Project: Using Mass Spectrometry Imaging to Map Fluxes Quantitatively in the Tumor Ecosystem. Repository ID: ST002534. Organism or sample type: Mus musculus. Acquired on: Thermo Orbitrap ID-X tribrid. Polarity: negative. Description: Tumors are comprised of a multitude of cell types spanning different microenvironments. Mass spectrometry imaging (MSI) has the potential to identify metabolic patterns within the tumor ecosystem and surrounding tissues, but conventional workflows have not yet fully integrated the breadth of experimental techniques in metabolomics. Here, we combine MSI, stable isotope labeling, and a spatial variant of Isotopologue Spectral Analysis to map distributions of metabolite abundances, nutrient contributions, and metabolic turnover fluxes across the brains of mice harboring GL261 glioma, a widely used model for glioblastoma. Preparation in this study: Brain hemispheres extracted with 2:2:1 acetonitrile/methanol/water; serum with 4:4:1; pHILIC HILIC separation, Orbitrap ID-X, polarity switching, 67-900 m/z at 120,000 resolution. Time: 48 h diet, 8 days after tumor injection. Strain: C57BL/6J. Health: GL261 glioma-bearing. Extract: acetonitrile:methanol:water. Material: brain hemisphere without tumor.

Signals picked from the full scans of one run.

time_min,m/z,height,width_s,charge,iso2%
13.19,401.370,4.2e3,18,-,-
13.19,368.383,4.2e3,9,-,-
13.19,228.924,4.0e3,11,-,-
13.19,286.908,2.0e3,20,-,-
13.19,138.015,1.9e3,15,-,-
13.19,130.051,1.7e3,71,-,-
13.22,268.920,2.2e4,7,-,-
13.22,164.976,1.2e4,9,-,-
13.22,98.022,9.2e3,18,-,-
13.22,99.043,4.3e3,11,-,-
13.22,482.870,3.8e3,7,-,-
13.22,74.991,3.7e3,17,-,-
13.22,378.886,2.9e3,15,-,-
13.22,90.028,2.8e3,11,-,-
13.22,134.973,2.3e3,22,-,-
13.22,552.810,1.7e3,13,-,-
13.25,334.890,3.0e4,15,-,-
13.25,294.899,2.8e4,13,-,-
13.25,228.927,1.7e4,13,-,-
13.25,188.935,1.6e4,13,-,-
13.25,144.973,9.6e3,9,-,-
13.25,173.494,9.3e3,11,-,-
13.25,128.980,8.0e3,17,-,-
13.25,400.855,5.8e3,17,-,-
13.25,268.918,5.4e3,18,-,-
13.25,150.961,4.3e3,17,-,-
13.25,579.811,4.3e3,15,-,-
13.25,204.968,3.2e3,15,-,-
13.25,196.934,3.2e3,22,-,-
13.25,312.914,2.7e3,15,-,-
13.25,642.779,2.6e3,22,-,-
13.25,243.979,2.2e3,15,-,-
13.28,84.991,3.1e4,15,-,-
13.28,310.935,2.5e4,13,-,-
13.28,612.799,2.5e4,13,1,-
13.28,256.927,2.3e4,17,-,-
13.28,163.994,1.7e4,11,-,-
13.28,269.959,1.4e4,15,-,-
13.28,138.999,1.3e4,11,-,-
13.28,112.986,1.3e4,11,-,-
